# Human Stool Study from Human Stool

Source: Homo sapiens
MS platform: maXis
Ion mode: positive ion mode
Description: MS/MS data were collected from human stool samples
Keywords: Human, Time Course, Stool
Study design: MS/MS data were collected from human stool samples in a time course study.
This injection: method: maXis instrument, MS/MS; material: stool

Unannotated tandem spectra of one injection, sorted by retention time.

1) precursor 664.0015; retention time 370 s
m/z	интенсивность
102.0586	0.068
120.0847	0.348
129.0703	0.096
136.0797	0.261
187.0770	0.081
199.1127	0.087
217.1228	1.000
218.1254	0.109
258.1134	0.220
292.1432	0.078

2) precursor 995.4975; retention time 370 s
m/z	интенсивность
120.0822	0.098
136.0775	0.071
207.1206	0.054
217.1228	1.000
218.1249	0.079
245.1345	0.049
258.1135	0.140
284.1314	0.064
364.1960	0.142
769.8848	0.052

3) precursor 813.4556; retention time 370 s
m/z	интенсивность
120.0832	0.620
129.1061	0.319
136.0783	1.000
141.0699	0.417
159.0832	0.426
187.0753	0.386
201.1266	0.563
221.0991	0.323
491.2619	0.382
715.3572	0.337

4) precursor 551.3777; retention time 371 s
m/z	интенсивность
299.1856	0.281
300.1923	0.770
301.2009	0.630
302.2061	0.119
425.2821	0.219
426.2896	1.000
427.2913	0.322
428.2930	0.096
549.3603	0.185
551.3776	0.523

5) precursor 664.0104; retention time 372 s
m/z	интенсивность
120.0859	0.593
136.0811	0.486
166.0983	0.258
180.1076	0.151
187.0768	0.178
199.1168	0.151
217.1255	1.000
226.1210	0.146
258.1175	0.280
633.2110	0.149

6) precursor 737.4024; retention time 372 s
m/z	интенсивность
110.0762	1.000
120.0855	0.849
129.1083	0.388
136.0808	0.645
155.1070	0.343
156.0794	0.466
180.1106	0.340
186.1296	0.340
187.1483	0.572
217.0888	0.531

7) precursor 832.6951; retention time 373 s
m/z	интенсивность
102.0612	0.432
120.0879	0.506
129.0725	0.459
129.1100	0.311
136.0834	0.734
171.1225	0.308
187.0804	0.359
258.1196	1.000
265.1287	0.412
292.1462	0.376

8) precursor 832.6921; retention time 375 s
m/z	интенсивность
110.0775	0.340
120.0877	1.000
136.0831	0.776
141.0693	0.441
187.1132	0.338
213.0959	0.363
227.1892	0.441
235.1250	0.360
258.1211	0.559
400.1800	0.400

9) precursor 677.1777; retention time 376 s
m/z	интенсивность
102.0712	0.411
110.0760	0.302
120.0850	0.274
124.0848	0.444
133.0903	1.000
136.0817	0.248
144.0831	0.339
146.0988	0.587
155.1016	0.605
177.1182	0.592

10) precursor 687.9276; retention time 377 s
m/z	интенсивность
102.0700	0.382
120.0853	0.188
124.0842	0.643
133.0908	1.000
146.0984	0.565
155.1042	0.167
166.0960	0.167
168.1102	0.274
177.1170	0.881
188.1075	0.281

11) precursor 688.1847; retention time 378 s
m/z	интенсивность
102.0721	0.375
110.0769	0.270
120.0842	0.334
124.0858	0.658
133.0900	1.000
136.0820	0.240
146.1008	0.467
177.1184	0.436
209.1089	0.225
232.1385	0.220

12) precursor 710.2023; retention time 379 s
m/z	интенсивность
102.0725	0.478
124.0858	0.165
133.0905	1.000
144.0821	0.151
146.0990	0.276
155.1045	0.155
177.1175	0.413
188.1074	0.152
221.1455	0.143
283.1512	0.139

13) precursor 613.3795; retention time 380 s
m/z	интенсивность
124.0856	0.085
133.0912	0.192
144.0836	0.129
146.1017	0.099
155.0994	0.083
177.1183	0.156
180.1080	1.000
181.1119	0.100
188.1100	0.092
210.1227	0.077

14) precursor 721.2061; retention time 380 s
m/z	интенсивность
102.0727	0.215
124.0856	0.280
133.0917	1.000
144.0820	0.165
146.0990	0.144
155.1056	0.145
166.0932	0.119
177.1180	0.321
188.1104	0.152
221.1431	0.103

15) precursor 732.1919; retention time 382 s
m/z	интенсивность
102.0679	0.648
117.0910	0.180
124.0812	0.485
133.0861	1.000
134.0907	0.224
144.0772	0.168
146.0939	0.317
155.0986	0.326
168.1040	0.194
177.1121	0.869

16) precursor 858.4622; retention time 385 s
m/z	интенсивность
120.0846	0.295
136.0784	1.000
166.0889	0.663
253.1201	0.660
256.1483	0.293
284.1411	0.438
483.7933	0.312
533.3373	0.298
672.8361	0.376
673.3367	0.246

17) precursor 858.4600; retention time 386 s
m/z	интенсивность
120.0815	0.267
136.0789	1.000
159.0960	0.275
166.0881	0.599
177.1123	0.304
253.1207	0.872
483.7942	0.421
533.3210	0.298
590.7808	0.271
672.8274	0.357

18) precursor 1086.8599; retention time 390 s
m/z	интенсивность
136.0733	0.076
187.1053	0.061
231.0928	1.000
232.0942	0.150
245.1051	0.117
284.1319	0.045
332.1391	0.232
333.1382	0.042
383.1461	0.102
532.2445	0.043

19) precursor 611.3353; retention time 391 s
m/z	интенсивность
108.0807	0.108
133.0839	0.140
150.0893	0.380
168.0992	1.000
169.1017	0.157
177.1081	0.130
275.1696	0.429
276.1730	0.111
293.1812	0.736
294.1832	0.113

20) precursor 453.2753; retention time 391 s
m/z	интенсивность
144.0709	0.061
152.0588	0.089
218.0997	0.058
240.1088	0.056
277.0848	0.054
351.2451	0.109
375.2428	0.068
393.2570	0.125
394.2665	0.076
453.2752	1.000

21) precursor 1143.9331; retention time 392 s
m/z	интенсивность
185.0952	0.103
213.0894	0.319
284.1272	0.269
285.1300	0.075
304.1541	0.063
383.1971	0.098
401.2071	1.000
402.2091	0.193
502.2558	0.153
589.2895	0.084

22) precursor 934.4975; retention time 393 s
m/z	интенсивность
120.0824	0.416
136.0774	0.762
166.0887	0.492
201.1255	1.000
227.1777	0.428
253.1206	0.677
256.1436	0.415
597.8470	0.566
672.8333	0.495
673.3304	0.354

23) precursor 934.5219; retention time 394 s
m/z	интенсивность
136.0804	0.764
166.0909	0.578
201.1301	1.000
211.1162	0.291
229.1256	0.287
253.1260	0.593
491.7887	0.301
597.8568	0.363
672.8475	0.645
673.3464	0.314

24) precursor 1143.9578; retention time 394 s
m/z	интенсивность
185.0979	0.088
187.0763	0.068
213.0941	0.357
284.1349	0.305
314.1451	0.071
401.2167	1.000
402.2203	0.207
502.2702	0.208
503.2719	0.090
553.2811	0.065

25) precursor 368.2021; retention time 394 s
m/z	интенсивность
117.0746	0.176
119.0907	0.236
131.0195	0.168
132.0169	1.000
159.1240	0.231
187.1526	0.196
262.1704	0.226
308.1777	0.337
322.1940	0.333
368.2037	0.202

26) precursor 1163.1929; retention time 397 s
m/z	интенсивность
136.0678	0.055
201.1135	0.068
231.0850	1.000
232.0881	0.161
245.1017	0.076
332.1284	0.197
383.1346	0.068
598.3148	0.062
598.8254	0.061
647.3497	0.073

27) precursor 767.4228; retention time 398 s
m/z	интенсивность
102.0625	0.494
124.0753	0.263
133.0787	1.000
144.0694	0.381
146.0853	0.188
166.0804	0.244
168.0974	0.181
177.1023	0.698
188.0931	0.261
210.1033	0.221

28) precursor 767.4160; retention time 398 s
m/z	интенсивность
102.0617	0.409
124.0742	0.333
133.0792	1.000
144.0699	0.255
146.0851	0.219
155.0918	0.216
166.0795	0.283
177.1015	0.446
188.0963	0.173
210.1058	0.172

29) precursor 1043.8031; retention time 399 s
m/z	интенсивность
141.0927	0.395
186.1117	1.000
214.1050	0.693
253.1033	0.423
329.1236	0.325
458.1602	0.424
672.7796	0.496
673.2780	0.239
712.3472	0.257
762.3665	0.306

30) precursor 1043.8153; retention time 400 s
m/z	интенсивность
136.0702	0.252
186.1148	1.000
214.1068	0.577
245.0633	0.238
329.1266	0.328
458.1636	0.515
557.2299	0.193
672.7888	0.211
712.3361	0.186
761.8757	0.179

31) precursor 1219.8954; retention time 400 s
m/z	интенсивность
185.0831	0.154
187.0614	0.105
213.0756	0.388
284.1096	0.346
383.1744	0.106
401.1824	1.000
402.1861	0.346
502.2250	0.185
589.2499	0.104
598.3278	0.075

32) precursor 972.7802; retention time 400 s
m/z	интенсивность
136.0702	0.530
166.0797	0.284
217.0704	0.547
245.0632	1.000
253.1052	0.646
344.1275	0.414
549.2592	0.408
606.2960	0.275
672.7883	0.386
673.2816	0.437

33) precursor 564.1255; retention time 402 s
m/z	интенсивность
102.0648	0.277
124.0786	0.189
131.0654	0.100
133.0817	0.288
177.1060	0.250
210.1079	0.099
277.0824	0.102
505.1138	0.603
506.1128	0.248
564.1234	1.000

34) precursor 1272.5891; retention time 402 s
m/z	интенсивность
155.0625	0.048
186.1171	0.139
214.1122	0.115
231.0889	1.000
232.0923	0.094
245.0965	0.054
329.1317	0.051
332.1334	0.171
457.1901	0.057
458.1684	0.149

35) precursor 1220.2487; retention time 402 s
m/z	интенсивность
187.0652	0.114
201.1238	0.154
213.0808	0.355
284.1133	0.315
401.1880	1.000
402.1909	0.291
403.1909	0.110
472.1966	0.105
502.2307	0.246
589.2499	0.134

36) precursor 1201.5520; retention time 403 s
m/z	интенсивность
136.0684	0.109
213.0744	0.064
231.0900	1.000
232.0920	0.135
245.0701	0.113
245.1000	0.060
284.1263	0.063
332.1326	0.196
401.1827	0.060
704.8650	0.126

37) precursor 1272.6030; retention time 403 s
m/z	интенсивность
186.1191	0.125
214.1113	0.120
231.0922	1.000
232.0956	0.125
245.1063	0.080
329.1396	0.079
332.1363	0.188
458.1739	0.089
762.3965	0.059
811.4321	0.078

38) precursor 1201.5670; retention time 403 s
m/z	интенсивность
171.0699	0.084
231.0916	1.000
232.0968	0.196
245.0701	0.115
245.1094	0.098
332.1373	0.242
344.1399	0.088
401.1895	0.070
433.1768	0.073
535.2390	0.083

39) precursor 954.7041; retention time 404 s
m/z	интенсивность
186.1195	0.215
214.1133	0.139
217.0772	0.104
231.0918	1.000
232.0927	0.130
245.0721	0.105
245.1077	0.196
350.2085	0.108
458.1824	0.124
557.2384	0.108

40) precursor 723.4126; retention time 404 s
m/z	интенсивность
102.0655	0.500
110.0699	0.208
124.0791	0.302
131.0623	0.211
133.0833	1.000
137.0575	0.245
144.0735	0.284
166.0867	0.217
177.1058	0.660
188.0984	0.204

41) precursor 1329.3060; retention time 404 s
m/z	интенсивность
185.0862	0.096
186.1193	0.133
213.0807	0.256
214.1127	0.147
284.1174	0.274
401.1925	1.000
402.1951	0.196
458.1776	0.094
502.2386	0.279
503.2290	0.098

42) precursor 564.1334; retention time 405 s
m/z	интенсивность
102.0662	0.199
124.0786	0.108
133.0831	0.153
144.0740	0.071
177.1069	0.253
180.0988	0.123
451.2410	0.072
505.1207	0.444
506.1206	0.115
564.1323	1.000

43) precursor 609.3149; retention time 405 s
m/z	интенсивность
102.0659	0.230
124.0801	0.264
133.0833	0.607
166.0882	0.232
177.1075	0.360
317.1400	0.365
331.1605	0.591
466.2237	0.269
484.2323	1.000
485.2359	0.307

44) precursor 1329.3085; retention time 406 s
m/z	интенсивность
186.1202	0.127
213.0813	0.256
214.1125	0.102
284.1180	0.209
383.1813	0.126
401.1936	1.000
402.1998	0.223
458.1822	0.107
502.2383	0.208
762.4000	0.093

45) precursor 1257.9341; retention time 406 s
m/z	интенсивность
213.0810	0.274
245.0701	0.073
284.1177	0.187
383.1832	0.081
401.1938	1.000
402.1961	0.228
502.2360	0.223
503.2424	0.068
589.2671	0.106
655.3481	0.076

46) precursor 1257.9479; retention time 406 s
m/z	интенсивность
213.0844	0.301
214.0863	0.055
245.0729	0.107
284.1202	0.301
314.1279	0.070
383.1851	0.088
401.1968	1.000
402.1994	0.205
502.2427	0.187
589.2694	0.073

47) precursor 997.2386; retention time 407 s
m/z	интенсивность
186.1206	0.553
213.0849	0.423
214.1170	0.400
237.1298	0.254
256.1275	0.161
284.1223	0.413
329.1405	0.214
401.1958	1.000
458.1797	0.212
502.2417	0.277

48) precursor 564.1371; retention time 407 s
m/z	интенсивность
133.0842	0.065
144.0762	0.076
168.1061	0.060
180.0999	0.122
284.1345	0.061
446.1153	0.068
505.1238	0.446
506.1274	0.151
562.1451	0.068
564.1373	1.000

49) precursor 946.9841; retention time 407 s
m/z	интенсивность
120.0804	0.515
136.0743	0.409
159.0897	0.426
201.1187	0.408
213.0828	0.415
217.0802	0.408
245.0728	1.000
253.1145	0.515
284.1252	0.530
401.1964	0.651

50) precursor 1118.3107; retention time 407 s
m/z	интенсивность
129.0990	0.072
136.0757	0.072
159.0894	0.181
171.0727	0.091
186.1216	0.069
231.0936	1.000
232.0981	0.114
332.1406	0.214
383.1506	0.117
401.2011	0.104

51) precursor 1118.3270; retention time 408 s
m/z	интенсивность
136.0767	0.079
159.0924	0.259
231.0978	1.000
232.1005	0.113
245.1135	0.058
332.1456	0.129
371.2152	0.063
372.2046	0.081
383.1544	0.056
401.2024	0.061

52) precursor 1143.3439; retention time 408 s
m/z	интенсивность
129.1042	0.101
186.1255	0.151
213.0867	0.298
231.0981	0.148
284.1245	0.337
383.1937	0.142
401.2038	1.000
402.2066	0.195
502.2501	0.292
584.3587	0.103

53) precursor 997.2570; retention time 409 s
m/z	интенсивность
159.0930	0.196
186.1247	0.587
213.0887	0.573
214.1206	0.372
237.1367	0.210
284.1251	0.361
401.2031	1.000
402.2081	0.256
458.1867	0.216
502.2483	0.191

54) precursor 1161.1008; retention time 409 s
m/z	интенсивность
136.0753	0.116
159.0926	0.168
185.1303	0.110
213.0872	0.319
284.1263	0.284
285.1288	0.124
372.2009	0.122
401.2042	1.000
402.2061	0.250
502.2537	0.232

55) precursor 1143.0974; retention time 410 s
m/z	интенсивность
141.1041	0.145
186.1245	0.157
213.0886	0.351
231.0988	0.161
284.1265	0.249
300.1706	0.131
304.1541	0.115
401.2049	1.000
402.2057	0.271
502.2546	0.194

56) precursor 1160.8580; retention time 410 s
m/z	интенсивность
159.0929	0.221
186.1258	0.102
213.0870	0.335
284.1259	0.323
372.2083	0.088
383.1953	0.096
401.2045	1.000
402.2075	0.293
502.2518	0.175
589.2803	0.129

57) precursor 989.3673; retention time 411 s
m/z	интенсивность
110.0738	0.235
166.0636	0.227
213.0898	0.683
220.1090	0.219
237.1385	0.582
284.1306	0.507
350.2241	0.280
401.2104	1.000
402.2148	0.228
451.2770	0.285

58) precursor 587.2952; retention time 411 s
m/z	интенсивность
133.0904	0.140
155.0995	0.120
161.0671	0.106
177.1181	0.116
281.1273	0.103
283.1831	0.109
299.1426	1.000
300.1476	0.178
301.1573	0.182
587.2980	0.689

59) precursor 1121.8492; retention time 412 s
m/z	интенсивность
159.0950	0.223
186.1248	0.160
231.1012	0.567
232.1046	0.135
245.1175	1.000
246.1193	0.204
332.1569	0.115
346.1660	0.141
372.2124	0.138
655.4109	0.120

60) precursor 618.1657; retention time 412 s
m/z	интенсивность
124.0882	0.686
146.0932	0.497
297.1290	0.493
319.1931	0.963
417.0470	0.437
463.2138	0.550
464.2205	0.434
559.1491	0.447
587.2932	0.430
618.1662	1.000

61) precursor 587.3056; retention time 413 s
m/z	интенсивность
144.0814	0.133
166.0904	0.120
287.1502	0.129
298.1375	0.160
299.1474	1.000
300.1499	0.310
301.1656	0.162
343.1343	0.147
570.2936	0.121
587.3037	0.688

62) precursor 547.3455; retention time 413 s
m/z	интенсивность
185.1497	0.069
243.1547	0.089
255.1562	0.454
256.1598	0.114
362.2352	0.074
422.2559	1.000
422.3244	0.066
423.2626	0.374
424.2603	0.075
547.3432	0.294

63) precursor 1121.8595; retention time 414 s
m/z	интенсивность
136.0779	0.134
155.0914	0.115
159.0970	0.191
231.1045	0.505
232.1087	0.111
245.1212	1.000
346.1711	0.153
383.1640	0.115
428.2381	0.119
655.4201	0.148

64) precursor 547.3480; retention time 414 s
m/z	интенсивность
120.0842	0.094
251.1573	0.078
255.1572	0.375
256.1591	0.108
283.1818	0.089
422.2595	1.000
423.2594	0.241
424.2594	0.108
545.3593	0.107
547.3458	0.234

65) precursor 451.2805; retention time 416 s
m/z	интенсивность
183.0732	0.096
309.2694	0.196
319.1976	0.089
341.2470	0.117
349.2506	0.131
351.2707	0.106
355.2734	0.139
357.2756	0.096
449.2680	0.153
451.2810	1.000

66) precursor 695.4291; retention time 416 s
m/z	интенсивность
102.0679	0.145
110.0764	0.189
120.0838	0.304
133.0922	0.160
166.0948	0.127
187.1133	1.000
188.1168	0.183
232.1318	0.131
288.1696	0.186
545.3889	0.293

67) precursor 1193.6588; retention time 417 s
m/z	интенсивность
159.0981	0.280
186.1274	0.321
213.0956	0.586
256.1314	0.261
284.1342	0.614
355.2117	0.269
383.2035	0.507
401.2145	0.325
502.2550	0.256
532.2622	1.000

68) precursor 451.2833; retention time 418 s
m/z	интенсивность
145.1036	0.185
147.1231	0.107
164.1271	0.099
192.0571	0.113
199.1544	0.125
349.2505	0.192
356.2781	0.099
414.9793	0.101
430.3148	0.115
451.2842	1.000

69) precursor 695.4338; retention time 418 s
m/z	интенсивность
124.0868	0.303
133.0897	0.222
136.0814	0.220
159.1136	0.261
177.1103	0.227
187.1145	1.000
356.2556	0.220
397.2225	0.279
467.2640	0.255
545.3889	0.390

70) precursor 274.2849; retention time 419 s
m/z	интенсивность
115.0577	0.122
117.0741	0.113
130.9570	0.092
136.9782	0.113
159.0086	0.131
165.2089	0.095
213.1694	0.092
256.2726	0.350
257.2796	0.107
274.2848	1.000

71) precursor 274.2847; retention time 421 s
m/z	интенсивность
102.0973	0.058
103.0572	0.026
106.0914	0.093
152.9509	0.029
212.2467	0.027
230.2574	0.057
231.2630	0.030
256.2725	0.162
257.2744	0.048
274.2845	1.000

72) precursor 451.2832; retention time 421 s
m/z	интенсивность
130.1096	0.177
233.1424	0.172
295.1942	0.205
349.2530	0.316
391.2530	0.226
391.2779	0.177
393.2765	0.158
398.3332	0.161
449.2718	0.232
451.2812	1.000

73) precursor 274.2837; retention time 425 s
m/z	интенсивность
115.0589	0.155
117.0749	0.370
131.0543	0.069
137.0650	0.197
143.0551	0.105
145.0700	1.000
162.0723	0.285
177.0970	0.756
256.2731	0.115
274.2829	0.454

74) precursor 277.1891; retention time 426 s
m/z	интенсивность
115.0593	0.150
117.0744	0.544
137.0649	0.160
143.0550	0.076
145.0706	1.000
146.0739	0.121
162.0730	0.367
175.0818	0.070
177.0973	0.771
178.1004	0.106

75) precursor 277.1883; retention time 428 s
m/z	интенсивность
115.0587	0.141
117.0745	0.434
137.0638	0.185
143.0536	0.139
145.0700	1.000
146.0742	0.119
162.0724	0.350
175.0804	0.087
177.0962	0.727
178.0993	0.113

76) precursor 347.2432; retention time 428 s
m/z	интенсивность
136.0669	0.461
149.0769	0.745
175.0919	0.764
176.0895	0.233
192.0683	0.361
218.0871	0.416
221.1009	0.478
287.2218	0.500
330.2128	0.461
347.2451	1.000

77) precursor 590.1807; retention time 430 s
m/z	интенсивность
137.0645	0.066
145.0683	0.053
177.0997	0.116
273.0964	0.050
277.1943	0.049
472.1474	0.084
531.1672	0.434
532.1661	0.161
588.1832	0.090
590.1798	1.000

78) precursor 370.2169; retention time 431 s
m/z	интенсивность
105.0717	0.200
114.0603	0.238
119.0921	0.289
132.0162	1.000
137.0650	0.215
189.1680	0.197
264.1858	0.420
310.1896	0.548
324.2010	0.337
370.2187	0.261

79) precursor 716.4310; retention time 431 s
m/z	интенсивность
120.0867	0.091
169.1046	0.093
187.1147	1.000
199.1087	0.126
203.1425	0.081
427.3304	0.096
428.3487	0.103
489.3650	0.108
587.4001	0.172
588.4075	0.100

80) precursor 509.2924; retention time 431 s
m/z	интенсивность
120.0854	0.329
136.0810	1.000
171.1532	0.242
199.1515	0.202
219.1552	0.387
235.1511	0.359
247.1523	0.384
263.1450	0.196
283.1508	0.426
317.1812	0.297

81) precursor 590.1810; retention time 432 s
m/z	интенсивность
137.0651	0.033
472.1497	0.062
473.1500	0.029
529.1645	0.060
530.1835	0.019
531.1658	0.427
532.1666	0.159
533.1672	0.029
588.1882	0.063
590.1813	1.000

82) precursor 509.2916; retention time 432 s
m/z	интенсивность
120.0851	0.688
136.0811	1.000
171.1538	0.338
219.1560	0.550
220.1614	0.265
235.1518	0.543
247.1517	0.403
283.1551	0.674
311.1517	0.426
317.1826	0.350

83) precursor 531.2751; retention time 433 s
m/z	интенсивность
119.0907	0.197
138.0978	0.193
150.0961	0.198
156.0831	0.236
249.1205	0.165
434.2606	0.165
441.2351	0.227
513.3395	0.172
529.3668	0.178
531.2754	1.000

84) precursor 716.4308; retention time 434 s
m/z	интенсивность
110.0758	0.213
120.0856	0.583
129.1056	0.224
160.0847	0.213
187.1131	1.000
188.1144	0.210
212.1085	0.389
587.3952	0.287
700.4921	0.199
701.4924	0.251

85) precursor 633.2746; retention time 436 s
m/z	интенсивность
299.1485	0.233
300.1509	0.059
301.1239	0.066
429.1801	0.067
531.1646	0.129
532.1656	0.080
590.1801	1.000
591.1855	0.390
592.1865	0.095
633.2792	0.104

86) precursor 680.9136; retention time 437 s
m/z	интенсивность
110.0770	0.170
120.0861	0.279
187.1125	1.000
188.1116	0.156
297.1269	0.189
387.2240	0.205
488.3709	0.369
489.3680	0.161
583.2652	0.153
601.4595	0.268

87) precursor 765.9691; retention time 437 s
m/z	интенсивность
120.0848	0.459
141.1050	0.429
169.1030	0.774
286.1841	1.000
387.2462	0.228
395.2868	0.303
559.3992	0.254
587.4014	0.357
588.4094	0.350
590.1794	0.277

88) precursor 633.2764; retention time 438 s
m/z	интенсивность
299.1483	0.083
317.1846	0.087
318.1896	0.090
531.1636	0.341
532.1737	0.097
590.1788	1.000
591.1815	0.466
592.1870	0.115
608.1990	0.054
633.2682	0.083

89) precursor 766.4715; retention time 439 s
m/z	интенсивность
141.1067	0.211
142.1059	0.218
169.1031	0.704
189.1327	0.381
268.1693	0.222
286.1848	1.000
286.2327	0.269
287.1905	0.427
587.3965	0.558
589.4065	0.207

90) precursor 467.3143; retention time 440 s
m/z	интенсивность
226.1558	0.203
295.1613	0.159
324.1849	0.248
345.1925	0.215
365.2755	0.182
385.6979	0.161
389.2789	0.159
407.2920	0.173
434.7867	0.163
467.3118	1.000

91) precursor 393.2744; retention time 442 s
m/z	интенсивность
133.1035	0.139
147.1160	0.120
216.1911	0.124
255.2200	0.100
309.1638	0.114
309.2655	0.116
333.2523	0.203
355.2740	0.120
391.2512	0.139
393.2724	1.000

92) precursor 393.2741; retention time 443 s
m/z	интенсивность
119.0924	0.203
147.1221	0.216
199.1529	0.179
211.1551	0.156
215.1868	0.360
310.2694	0.176
327.2756	0.261
355.2720	0.258
356.2799	0.258
393.2711	1.000

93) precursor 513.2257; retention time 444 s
m/z	интенсивность
133.1060	0.238
137.0668	0.343
140.0745	0.261
167.0761	0.619
189.0568	0.231
193.0908	0.255
393.1711	0.326
454.2036	0.276
511.3564	0.315
513.2303	1.000

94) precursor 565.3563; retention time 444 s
m/z	интенсивность
122.1017	0.317
133.0969	0.186
150.0944	0.575
247.1909	0.211
273.1665	0.834
275.1815	0.560
291.1803	1.000
292.1827	0.288
293.1958	0.258
505.1490	0.211

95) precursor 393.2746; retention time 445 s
m/z	интенсивность
147.1225	0.286
149.1370	0.234
159.1208	0.259
199.1528	0.265
201.1704	0.261
215.1861	1.000
309.2688	0.484
327.2797	0.682
355.2772	0.319
393.2735	0.540

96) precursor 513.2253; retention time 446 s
m/z	интенсивность
120.0825	0.142
163.0792	0.276
167.0744	0.464
189.0623	0.157
193.0930	0.243
217.1271	0.190
393.1805	0.328
453.1983	0.328
465.2636	0.204
513.2270	1.000

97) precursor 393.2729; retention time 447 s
m/z	интенсивность
107.0889	0.291
147.1214	0.471
161.1376	0.314
199.1542	0.290
201.1678	0.416
215.1862	1.000
216.1887	0.319
309.2691	0.322
327.2768	0.757
393.2723	0.632

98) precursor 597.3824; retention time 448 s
m/z	интенсивность
126.0969	0.036
138.0975	0.031
180.1073	1.000
181.1103	0.171
287.1453	0.032
305.1924	0.108
306.1955	0.031

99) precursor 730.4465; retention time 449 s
m/z	интенсивность
120.0871	0.293
169.1027	0.412
215.1452	0.223
286.1858	1.000
355.2680	0.188
413.2842	0.209
437.2041	0.281
488.3674	0.381
489.3719	0.233
629.4531	0.233

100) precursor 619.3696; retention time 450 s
m/z	интенсивность
109.1070	0.399
148.0776	0.389
155.1035	0.409
180.1081	0.630
202.0903	0.818
315.1756	1.000
316.1752	0.439
478.0075	0.353
540.0201	0.429
619.3682	0.459

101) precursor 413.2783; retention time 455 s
m/z	интенсивность
107.0883	0.066
133.1031	0.084
147.1214	0.066
161.1386	0.086
173.1343	0.089
175.1544	0.081
271.2340	0.134
329.2601	0.085
357.2896	0.069
413.2760	1.000

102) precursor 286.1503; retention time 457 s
m/z	интенсивность
115.0565	0.379
135.0486	0.449
143.0523	0.247
147.1238	0.137
159.0478	0.166
171.0514	0.158
172.0526	0.134
201.0615	1.000
202.0644	0.158
286.1502	0.224

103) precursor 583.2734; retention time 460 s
m/z	интенсивность
155.0719	0.264
251.1253	0.214
297.1313	0.225
300.1586	0.208
343.1357	0.233
344.1342	0.231
465.2627	0.586
566.2660	0.229
581.3440	0.424
583.2741	1.000

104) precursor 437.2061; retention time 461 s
m/z	интенсивность
51.0145	0.072
119.0918	0.115
156.0946	0.073
161.1321	0.098
169.1058	0.076
179.1350	0.090
193.1342	0.083
220.1953	0.073
279.2264	0.086
437.2057	1.000

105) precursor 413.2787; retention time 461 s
m/z	интенсивность
107.0879	0.104
117.0750	0.111
119.0899	1.000
120.0917	0.163
133.0704	0.125
135.0836	0.112
147.1224	0.116
161.1346	0.125
283.1215	0.104
413.2803	0.486

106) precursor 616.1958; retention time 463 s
m/z	интенсивность
498.1611	0.038
555.1858	0.021
556.1896	0.015
557.1808	0.362
557.2639	0.016
558.1837	0.124
559.1844	0.030
560.1926	0.016
614.2004	0.077
616.1958	1.000

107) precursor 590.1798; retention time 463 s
m/z	интенсивность
178.1249	0.089
426.2416	0.061
472.1460	0.094
517.1573	0.071
531.1641	0.448
531.2535	0.061
532.1705	0.151
588.1793	0.163
588.3085	0.071
590.1796	1.000

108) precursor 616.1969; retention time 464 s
m/z	интенсивность
498.1659	0.032
543.1647	0.015
555.1837	0.034
556.1838	0.015
557.1812	0.466
558.1834	0.180
559.1860	0.036
614.1993	0.063
616.1962	1.000

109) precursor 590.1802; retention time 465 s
m/z	интенсивность
84.0835	0.084
107.0510	0.094
134.0997	0.126
251.0922	0.098
426.2483	0.161
531.1608	0.505
532.1631	0.201
533.1650	0.089
588.1859	0.108
590.1786	1.000

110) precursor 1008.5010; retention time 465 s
m/z	интенсивность
614.1929	0.070
615.2009	0.042
616.1973	1.000
617.1983	0.393
618.2003	0.102

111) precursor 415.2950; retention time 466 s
m/z	интенсивность
107.0886	0.244
119.0898	1.000
135.0838	0.234
135.1207	0.311
147.1220	0.363
161.1385	0.314
175.1508	0.197
201.1716	0.214
357.2878	0.660
415.2965	0.485

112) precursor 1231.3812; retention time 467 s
m/z	интенсивность
571.1976	0.221
572.1939	0.083
572.2535	0.062
597.1760	0.123
613.1915	0.106
615.1901	1.000
616.1934	0.567
617.1943	0.141
1229.3878	0.134
1231.3905	0.395

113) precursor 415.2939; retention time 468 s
m/z	интенсивность
95.0889	0.127
105.0738	0.126
119.0905	1.000
135.1207	0.182
147.1213	0.161
339.2740	0.121
357.2888	0.260
358.2881	0.241
413.2772	0.228
415.2943	0.442

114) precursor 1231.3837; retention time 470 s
m/z	интенсивность
498.1759	0.070
571.1962	0.353
572.2025	0.111
613.1937	0.155
615.1889	1.000
616.1920	0.516
617.1996	0.253
618.2051	0.076
838.5155	0.064
1231.3802	0.298

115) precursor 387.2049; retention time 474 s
m/z	интенсивность
145.1049	0.056
147.1195	0.068
175.0208	1.000
176.0220	0.087
227.0520	0.071
231.0860	0.160
275.0778	0.150
309.2677	0.123
331.1405	0.477
332.1433	0.073

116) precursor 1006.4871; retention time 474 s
m/z	интенсивность
614.2033	0.081
615.2002	0.035
616.1967	1.000
617.1983	0.397
618.2045	0.132

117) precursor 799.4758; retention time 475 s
m/z	интенсивность
355.2779	0.098
373.2852	0.122
374.2862	0.049
391.2971	0.170
409.1879	1.000
409.2636	0.061
410.1905	0.278
413.2793	0.693
414.2797	0.083
616.1931	0.056

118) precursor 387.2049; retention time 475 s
m/z	интенсивность
147.1205	0.112
175.0213	1.000
193.0283	0.096
199.1571	0.090
227.0531	0.097
231.0816	0.173
275.0750	0.255
309.2686	0.103
331.1387	0.454
332.1434	0.134
